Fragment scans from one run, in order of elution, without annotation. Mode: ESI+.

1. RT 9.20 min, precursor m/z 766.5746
strong, 50-100% | 184.0510
medium, 10-50% | 321.3029 361.2637 707.5007
weak, 0-10% | 146.9552 322.3056 625.5174 626.5237 705.4854 766.5757

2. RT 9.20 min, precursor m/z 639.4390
strong, 50-100% | 262.2370 353.1988 500.4791 518.4897
medium, 10-50% | 280.2496 354.2019 501.4820 519.4930 639.4382
weak, 0-10% | 339.1819

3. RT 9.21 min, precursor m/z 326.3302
strong, 50-100% | 326.3302
medium, 10-50% | 105.0389 159.0927
weak, 0-10% | 131.0593 169.0814 187.1293 280.1056 284.3191 324.3147

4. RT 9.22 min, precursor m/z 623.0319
strong, 50-100% | 540.0041 623.0316
medium, 10-50% | 325.2024 393.9629 413.9709 415.9671 455.9823 475.9893 477.9842 558.0142

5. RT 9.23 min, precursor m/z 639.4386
strong, 50-100% | 262.2373 500.4789 518.4896
medium, 10-50% | 280.2484 353.1978 501.4821 519.4932 639.4340
weak, 0-10% | 339.1828 354.2013

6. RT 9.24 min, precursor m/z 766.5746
strong, 50-100% | 184.0508
medium, 10-50% | 321.3037 322.3065 361.2640 625.5162 707.5001 766.5771
weak, 0-10% | 146.9553 185.0555 764.5682

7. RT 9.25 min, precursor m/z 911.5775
strong, 50-100% | 911.5768
weak, 0-10% | 184.0502 313.2616 314.2628 655.3317 656.3365 659.3622 660.3704 749.5168 909.6083

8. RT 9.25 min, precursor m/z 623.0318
strong, 50-100% | 540.0038 623.0322
medium, 10-50% | 393.9627 413.9702 415.9655 455.9838 475.9903 477.9849 541.0045 558.0154

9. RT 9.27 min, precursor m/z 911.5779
strong, 50-100% | 911.5768
weak, 0-10% | 104.0739 184.0509 415.1670 471.2299 518.3424 527.2982 655.3339 659.3649 660.3621

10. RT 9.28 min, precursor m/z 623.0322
strong, 50-100% | 540.0036 623.0312
medium, 10-50% | 393.9626 455.9826 475.9896 477.9844 558.0148
weak, 0-10% | 331.9416 413.9709 415.9662

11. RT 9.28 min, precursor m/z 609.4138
strong, 50-100% | 355.1775 609.4141
medium, 10-50% | 84.9928 177.1405 195.1525 297.1927 353.1605 356.1805 606.4064 607.4085

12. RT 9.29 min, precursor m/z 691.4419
strong, 50-100% | 691.4409
medium, 10-50% | 233.0629 251.0750 269.0871 631.4178 688.4806 689.4816
weak, 0-10% | 401.2233 519.2900 628.4590

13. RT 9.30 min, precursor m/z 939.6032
strong, 50-100% | 939.6023
weak, 0-10% | 472.2379 528.3001 661.4066 774.5523 937.5908

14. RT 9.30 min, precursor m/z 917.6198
strong, 50-100% | 415.1685 471.2335 527.2969
medium, 10-50% | 416.1721 472.2378 528.3009 563.2269 581.2371 675.3530 731.4141

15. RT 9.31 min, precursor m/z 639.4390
strong, 50-100% | 353.1982
medium, 10-50% | 262.2370 354.2021 500.4789 518.4895 639.4384
weak, 0-10% | 280.2491 339.1821 355.2032 501.4824

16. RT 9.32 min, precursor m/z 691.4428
strong, 50-100% | 688.4785 689.4818 691.4418
medium, 10-50% | 175.0874 251.0754 308.1343 628.4563 631.4201
weak, 0-10% | 269.0879 516.3265

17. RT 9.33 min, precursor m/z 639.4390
strong, 50-100% | 353.1987
medium, 10-50% | 262.2371 354.2016 500.4789 518.4902 639.4385
weak, 0-10% | 280.2484 339.1827 355.2059 501.4809

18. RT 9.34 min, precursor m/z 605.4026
strong, 50-100% | 605.4018
medium, 10-50% | 207.0443 225.0571 433.2493 545.3800 602.4384
weak, 0-10% | 179.0488 493.2729 546.3838 603.4458

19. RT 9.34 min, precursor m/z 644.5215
strong, 50-100% | 262.2371 500.4794 518.4902
medium, 10-50% | 263.2389 280.2487 501.4815 502.4889 519.4932 520.5024 641.4451

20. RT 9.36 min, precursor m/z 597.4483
strong, 50-100% | 597.4480
medium, 10-50% | 341.1975 595.4503
weak, 0-10% | 313.1870 339.1798 340.1830 342.2021 343.2083 495.3404 509.3604

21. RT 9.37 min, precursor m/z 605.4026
strong, 50-100% | 605.4022
medium, 10-50% | 225.0571 433.2488 493.2726 545.3779 602.4397 603.4438
weak, 0-10% | 207.0444 226.0601 490.3095

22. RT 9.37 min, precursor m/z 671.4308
strong, 50-100% | 341.1982 370.2014
medium, 10-50% | 275.1107 283.1539 327.1807 342.2018 369.1926 371.2086 669.4725 671.4402

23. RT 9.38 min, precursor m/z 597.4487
strong, 50-100% | 595.4515 597.4478
medium, 10-50% | 341.1969
weak, 0-10% | 313.1866 339.1829 342.2012 343.2099 488.2982 495.3445 594.4197

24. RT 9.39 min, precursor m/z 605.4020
strong, 50-100% | 602.4388 605.4034
medium, 10-50% | 207.0437 225.0571 490.3095 493.2759 545.3764 603.4448
weak, 0-10% | 433.2484 546.3810

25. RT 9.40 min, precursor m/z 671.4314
strong, 50-100% | 341.1980 668.5822 671.4407
medium, 10-50% | 355.1758 370.1998 371.2120 388.1945 530.5325 669.4791 669.5852

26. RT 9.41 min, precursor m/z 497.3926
strong, 50-100% | 497.3926
weak, 0-10% | 181.0271 343.2502 365.1592 495.3811

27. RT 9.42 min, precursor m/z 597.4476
strong, 50-100% | 595.4436 597.4485
medium, 10-50% | 339.1825 341.1974
weak, 0-10% | 313.1872 340.1844 342.2028 343.2108 481.3223 594.4211

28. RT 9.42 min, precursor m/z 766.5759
strong, 50-100% | 184.0506
medium, 10-50% | 146.9551 321.3036 361.2637 707.5016 708.5046 766.5744
weak, 0-10% | 322.3064 561.5242 583.5068

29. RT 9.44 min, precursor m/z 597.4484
strong, 50-100% | 597.4476
medium, 10-50% | 339.1820 341.1972 595.4376
weak, 0-10% | 340.1830 342.1997 343.1824 343.2134 467.3068 594.4207

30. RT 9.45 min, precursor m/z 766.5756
strong, 50-100% | 184.0508
medium, 10-50% | 146.9550 321.3025 322.3055 361.2612 707.4992 708.4998 766.5736
weak, 0-10% | 561.5244 709.5145

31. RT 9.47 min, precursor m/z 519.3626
strong, 50-100% | 519.3624
medium, 10-50% | 407.2324 517.3832
weak, 0-10% | 237.1261 247.1529 280.2462 295.1035 408.2386 463.2959 500.4779

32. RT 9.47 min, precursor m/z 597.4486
strong, 50-100% | 597.4485
medium, 10-50% | 339.1809 341.1985 595.4342
weak, 0-10% | 147.0914 313.2081 342.1994 343.2117 467.3096 594.4197

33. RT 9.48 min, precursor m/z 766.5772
strong, 50-100% | 184.0513
medium, 10-50% | 146.9545 321.3025 361.2645 583.5080 625.5238 707.5031 708.5082 709.5107 766.5778

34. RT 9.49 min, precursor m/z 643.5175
strong, 50-100% | 262.2367 500.4788 518.4888 641.4422
medium, 10-50% | 280.2488 354.2032 501.4821 502.4926 519.4933 640.4447

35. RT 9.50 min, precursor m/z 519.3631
strong, 50-100% | 517.3820
medium, 10-50% | 237.1288 519.3632
weak, 0-10% | 135.0890 280.2508 407.2332 408.2444 475.3384 500.4799 516.4055

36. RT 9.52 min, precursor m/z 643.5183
strong, 50-100% | 262.2371 500.4787 518.4892 641.4481
medium, 10-50% | 280.2489 501.4811 502.4930 519.4927 520.5027 640.4460

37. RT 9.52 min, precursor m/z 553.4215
strong, 50-100% | 325.2025 553.4202
medium, 10-50% | 107.0536 326.2061 550.6287
weak, 0-10% | 133.0723 147.0905 159.0922 173.1093 296.3167

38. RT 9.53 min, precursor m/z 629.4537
strong, 50-100% | 325.2017 629.4557
medium, 10-50% | 107.0531 326.2048 327.2158 626.5330 627.4403
weak, 0-10% | 267.1942 341.1969 627.5408

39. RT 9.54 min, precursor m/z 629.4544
strong, 50-100% | 325.2012 629.4549
medium, 10-50% | 107.0532 326.2043 327.2173 341.1987 626.5344 627.4440
weak, 0-10% | 267.1952 627.5381

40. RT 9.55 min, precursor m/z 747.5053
strong, 50-100% | 184.0505 747.5048
medium, 10-50% | 497.3040
weak, 0-10% | 185.0538 353.2942 491.2568 498.3087 603.5349 744.5916 745.5961

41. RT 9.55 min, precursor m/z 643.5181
strong, 50-100% | 262.2367 500.4789 518.4904 640.4423 641.4490
medium, 10-50% | 280.2482 501.4819 502.4922 519.4926 520.5037

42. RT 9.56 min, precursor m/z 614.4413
strong, 50-100% | 614.4398
medium, 10-50% | 297.1922 355.1794 357.1933 502.3107 611.4390 612.4380 612.5194
weak, 0-10% | 390.1806 503.3112

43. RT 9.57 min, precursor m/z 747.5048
strong, 50-100% | 184.0507 747.5052
medium, 10-50% | 497.3056
weak, 0-10% | 185.0538 353.2951 491.2567 498.3098 603.5349 744.5920 745.5943

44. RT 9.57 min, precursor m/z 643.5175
strong, 50-100% | 262.2371 500.4787 518.4893
medium, 10-50% | 264.2520 280.2489 501.4826 502.4928 519.4927 520.5043 641.4418

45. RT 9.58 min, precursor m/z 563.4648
strong, 50-100% | 313.2613
medium, 10-50% | 109.0695 135.0883 149.1055 215.1601 233.1718 307.2127 314.2653 377.2926 561.4111

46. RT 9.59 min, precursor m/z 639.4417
strong, 50-100% | 500.4783 518.4906
medium, 10-50% | 262.2367 280.2492 339.1802 353.1986 355.1786 501.4799 579.4366 637.4418

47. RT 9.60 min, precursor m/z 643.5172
strong, 50-100% | 262.2371 500.4797 502.4939 518.4901
medium, 10-50% | 264.2528 280.2495 501.4837 519.4942 520.5053 641.4531

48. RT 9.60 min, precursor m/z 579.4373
strong, 50-100% | 325.2010 579.4366
medium, 10-50% | 107.0539 326.2064 577.4277
weak, 0-10% | 121.0723 133.0748 147.0915 159.0920 267.1950

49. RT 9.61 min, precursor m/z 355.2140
strong, 50-100% | 355.2123
weak, 0-10% | 95.0509 102.0580 130.0928 159.0923 219.1520 230.1215 298.2948 353.1610

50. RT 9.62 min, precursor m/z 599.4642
strong, 50-100% | 599.4634
medium, 10-50% | 596.4371 597.4454
weak, 0-10% | 119.0556 147.0896 339.1797 341.1963 342.2013 343.2163 581.4553

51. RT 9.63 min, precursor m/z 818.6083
strong, 50-100% | 184.0508 759.5332 760.5377 818.6096
medium, 10-50% | 146.9550 613.5540 635.5352 636.5406 815.5635 816.5980

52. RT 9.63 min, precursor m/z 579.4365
strong, 50-100% | 325.2024 579.4369
medium, 10-50% | 293.1957 326.2061 576.4297 577.4230
weak, 0-10% | 107.0544 147.0901 159.0906 323.1867

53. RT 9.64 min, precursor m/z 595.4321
strong, 50-100% | 593.4164 595.4324
medium, 10-50% | 337.1668 339.1818 341.1968
weak, 0-10% | 340.1875 342.1990 343.2145 355.1786 592.4343

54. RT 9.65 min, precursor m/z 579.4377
strong, 50-100% | 325.2022 579.4355
medium, 10-50% | 107.0534 159.0924 323.1864 326.2074 576.4321 577.4263
weak, 0-10% | 171.0939 293.1955

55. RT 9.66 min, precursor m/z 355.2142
strong, 50-100% | 355.2150
weak, 0-10% | 95.0500 121.0329 152.0900 183.0938 230.1201 249.0925 353.1745

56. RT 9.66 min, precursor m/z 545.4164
strong, 50-100% | 457.3231 543.3986 545.4147
medium, 10-50% | 458.3251
weak, 0-10% | 107.0517 109.0697 403.3117 459.3278 483.3426 485.3588

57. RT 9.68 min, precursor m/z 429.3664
strong, 50-100% | 165.0663
medium, 10-50% | 149.0698 163.0864 166.0701 177.0678 191.0835 205.1008 429.3640
weak, 0-10% | 137.0681 219.1179

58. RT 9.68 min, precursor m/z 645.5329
strong, 50-100% | 262.2368 264.2529 356.1856 500.4789 502.4947 518.4899 520.5067
medium, 10-50% | 280.2490 501.4842 521.5092

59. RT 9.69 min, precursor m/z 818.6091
strong, 50-100% | 184.0505 759.5323 760.5372 818.6060
medium, 10-50% | 146.9548 613.5545 635.5358 761.5438 798.5956 816.6024

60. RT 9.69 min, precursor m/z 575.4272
strong, 50-100% | 573.3904 575.4257
weak, 0-10% | 121.0714 173.1068 237.1264 295.1751 323.1835 325.2027 477.3523 572.4370

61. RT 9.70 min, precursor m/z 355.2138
strong, 50-100% | 355.2125
weak, 0-10% | 66.9771 135.0543 144.0526 157.0757 215.1238 230.1223 231.1230 353.1516 353.1917

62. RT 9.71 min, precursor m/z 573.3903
strong, 50-100% | 573.3909
medium, 10-50% | 571.4310
weak, 0-10% | 121.0709 131.0550 135.0501 145.0741 171.0907 295.1743 297.1711 515.3694

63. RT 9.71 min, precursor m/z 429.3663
strong, 50-100% | 165.0672
medium, 10-50% | 149.0693 163.0876 177.0664 191.0861 205.1006 427.2965 429.3656
weak, 0-10% | 201.1041 219.1160

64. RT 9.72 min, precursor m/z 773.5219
strong, 50-100% | 184.0502 773.5215
medium, 10-50% | 185.0537 355.0605 771.6127
weak, 0-10% | 299.0488 497.3086 517.2744 770.6355 771.5494

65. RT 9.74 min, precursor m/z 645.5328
strong, 50-100% | 264.2527 502.4952 520.5045
medium, 10-50% | 262.2363 280.2491 500.4787 503.4978 518.4901 521.5089 643.4882

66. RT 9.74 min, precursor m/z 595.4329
strong, 50-100% | 595.4319
weak, 0-10% | 337.1684 339.1810 341.1961 343.1778 343.2135 551.4081 552.4082 579.4376 593.4201

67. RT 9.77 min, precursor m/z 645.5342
strong, 50-100% | 264.2526 502.4951 520.5060
medium, 10-50% | 262.2385 280.2491 500.4789 501.4818 503.4984 518.4908 521.5085

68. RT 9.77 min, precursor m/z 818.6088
strong, 50-100% | 184.0507 759.5321 760.5370 816.5940 818.6096
medium, 10-50% | 146.9550 613.5554 635.5395 636.5425 815.5695

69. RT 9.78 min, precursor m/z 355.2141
strong, 50-100% | 355.2132
weak, 0-10% | 158.1319 230.1187 260.1207 263.0774 271.1539 353.1588

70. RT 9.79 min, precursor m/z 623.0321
strong, 50-100% | 540.0036 623.0312
medium, 10-50% | 393.9628 413.9713 455.9806 475.9893 477.9844 541.0062 558.0151 621.4506

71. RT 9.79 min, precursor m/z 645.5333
strong, 50-100% | 264.2531 502.4933 520.5047
medium, 10-50% | 262.2368 280.2485 500.4791 503.4978 518.4889 521.5112 643.4764

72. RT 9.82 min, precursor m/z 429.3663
strong, 50-100% | 165.0660
medium, 10-50% | 149.0687 163.0863 177.0678 191.0856 205.1020 429.3648
weak, 0-10% | 166.0698 219.1182 233.1353

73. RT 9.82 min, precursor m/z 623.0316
strong, 50-100% | 540.0028 623.0312
medium, 10-50% | 393.9626 413.9697 415.9644 455.9814 475.9885 477.9839 558.0147 621.4498

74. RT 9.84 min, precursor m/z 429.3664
strong, 50-100% | 165.0664
medium, 10-50% | 149.0699 163.0867 166.0695 177.0680 191.0852 205.1023 429.3661
weak, 0-10% | 175.0884 219.1184

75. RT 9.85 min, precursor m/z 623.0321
strong, 50-100% | 540.0025 623.0314
medium, 10-50% | 393.9612 413.9699 415.9662 455.9803 475.9877 477.9861 558.0155
weak, 0-10% | 541.0053

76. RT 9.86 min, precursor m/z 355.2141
strong, 50-100% | 355.2133
weak, 0-10% | 125.0667 149.0688 187.0172 199.0859 213.1048

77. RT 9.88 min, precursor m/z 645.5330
strong, 50-100% | 264.2528 502.4941 520.5052
medium, 10-50% | 262.2368 280.2485 500.4809 503.4971 518.4883 521.5093 643.4881

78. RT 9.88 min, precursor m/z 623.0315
strong, 50-100% | 540.0029 623.0312
medium, 10-50% | 393.9613 413.9695 455.9840 475.9887 477.9840 558.0138
weak, 0-10% | 331.9425 415.9648

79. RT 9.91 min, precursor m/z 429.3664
strong, 50-100% | 165.0661
medium, 10-50% | 163.0865 166.0698 177.0673 191.0847 205.1025 219.1185 429.3652
weak, 0-10% | 149.0681 175.0875

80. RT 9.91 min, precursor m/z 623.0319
strong, 50-100% | 540.0035 623.0317
medium, 10-50% | 393.9634 415.9642 455.9831 475.9905 477.9853 558.0137
weak, 0-10% | 413.9710 541.0076

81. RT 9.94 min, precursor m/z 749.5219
strong, 50-100% | 749.5208
medium, 10-50% | 184.0508 497.3050
weak, 0-10% | 185.0541 313.2618 493.2735 494.2772 498.3057 746.5656 747.5598

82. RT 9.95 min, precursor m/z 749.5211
strong, 50-100% | 749.5207
medium, 10-50% | 497.3050
weak, 0-10% | 184.0509 185.0533 313.2615 493.2732 494.2780 498.3077 746.5614 747.5587

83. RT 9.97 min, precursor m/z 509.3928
strong, 50-100% | 509.3931
weak, 0-10% | 141.0639 153.1031 251.1835 256.2486 257.2521 264.2480 283.2492 284.2497 507.3745

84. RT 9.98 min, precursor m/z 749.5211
strong, 50-100% | 749.5207
medium, 10-50% | 184.0506 493.2718 497.3044
weak, 0-10% | 185.0537 361.2629 494.2750 498.3077 746.5594 747.5571

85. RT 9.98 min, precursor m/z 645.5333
strong, 50-100% | 264.2528 502.4946 520.5063 642.4788
medium, 10-50% | 280.2493 500.4800 503.4985 521.5077 535.3203 643.4800

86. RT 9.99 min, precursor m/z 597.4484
strong, 50-100% | 597.4479
medium, 10-50% | 341.1988 595.4343
weak, 0-10% | 339.1819 342.2015 343.2139 553.4547 579.4387 594.4606 594.5446

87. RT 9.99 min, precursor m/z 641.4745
strong, 50-100% | 641.4750
medium, 10-50% | 264.2535 502.4940 520.5046 581.4532 639.4603
weak, 0-10% | 280.2484 500.4780 518.4922 582.4558

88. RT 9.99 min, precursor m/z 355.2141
strong, 50-100% | 355.2137
medium, 10-50% | 353.1557
weak, 0-10% | 91.0223 93.0363 183.0916 187.0148 230.1250

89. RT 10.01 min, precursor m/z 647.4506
strong, 50-100% | 647.4501
medium, 10-50% | 264.2537 502.4946 520.5063 535.3227
weak, 0-10% | 280.2486 503.4995 521.5095 644.4641 645.5014

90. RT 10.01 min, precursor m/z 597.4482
strong, 50-100% | 597.4484
medium, 10-50% | 341.1974 595.4352
weak, 0-10% | 310.2141 339.1813 342.2010 343.2133 473.3909 579.4337 594.5472

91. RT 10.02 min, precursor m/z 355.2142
strong, 50-100% | 355.2132
medium, 10-50% | 353.1617
weak, 0-10% | 173.0694 327.1791 353.2002

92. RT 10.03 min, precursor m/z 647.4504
strong, 50-100% | 647.4503
medium, 10-50% | 264.2537 502.4937 520.5050 535.3210 644.4601
weak, 0-10% | 280.2486 503.4979 521.5081 536.3262

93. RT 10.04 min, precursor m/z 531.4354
strong, 50-100% | 531.4357
medium, 10-50% | 529.4199
weak, 0-10% | 109.0686 235.1875 405.3281 407.3045 408.3124 447.3381 485.3877 528.4083

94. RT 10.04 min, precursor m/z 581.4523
strong, 50-100% | 325.2026 581.4527
medium, 10-50% | 267.1945 326.2057 579.4377
weak, 0-10% | 107.0534 145.0744 159.0917 211.1278 323.1860

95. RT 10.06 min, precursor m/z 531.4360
strong, 50-100% | 531.4358
weak, 0-10% | 405.3255 407.3046 408.3078 528.4111 529.4197

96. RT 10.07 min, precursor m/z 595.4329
strong, 50-100% | 595.4327
weak, 0-10% | 337.1658 338.1693 339.1801 341.1980 592.4062 592.4772 593.4155

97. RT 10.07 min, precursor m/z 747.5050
strong, 50-100% | 184.0507 747.5056
medium, 10-50% | 251.0751 269.0869 325.2006 581.4531 687.4804 744.5408 745.5458
weak, 0-10% | 582.4573

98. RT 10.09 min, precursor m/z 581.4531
strong, 50-100% | 325.2021 581.4525
medium, 10-50% | 107.0535 267.1953 326.2054
weak, 0-10% | 133.0729 147.0897 159.0912 173.1088 211.1285

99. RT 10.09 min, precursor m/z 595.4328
strong, 50-100% | 595.4325
weak, 0-10% | 337.1660 338.1692 339.1800 341.1967 343.2130 592.4693 592.6749 593.4202

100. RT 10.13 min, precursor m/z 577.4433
strong, 50-100% | 577.4429
medium, 10-50% | 325.2020
weak, 0-10% | 107.0537 133.0727 147.0897 159.0910 173.1087 267.1959 295.1748 326.2070

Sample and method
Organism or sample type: Sarcophyton glaucum
Mass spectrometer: maXis
Study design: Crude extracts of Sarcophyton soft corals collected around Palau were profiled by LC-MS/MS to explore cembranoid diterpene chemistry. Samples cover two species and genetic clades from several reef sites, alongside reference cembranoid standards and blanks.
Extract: dichloromethane-methanol (1:1)
Material: soft coral crude extract
Strain: S. glaucum clade D
Latitude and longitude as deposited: 7.70 N, 134.56 E
Method: C18 reverse phase, ESI positive, maXis
Study: Sarcophyton coral samples from Palau
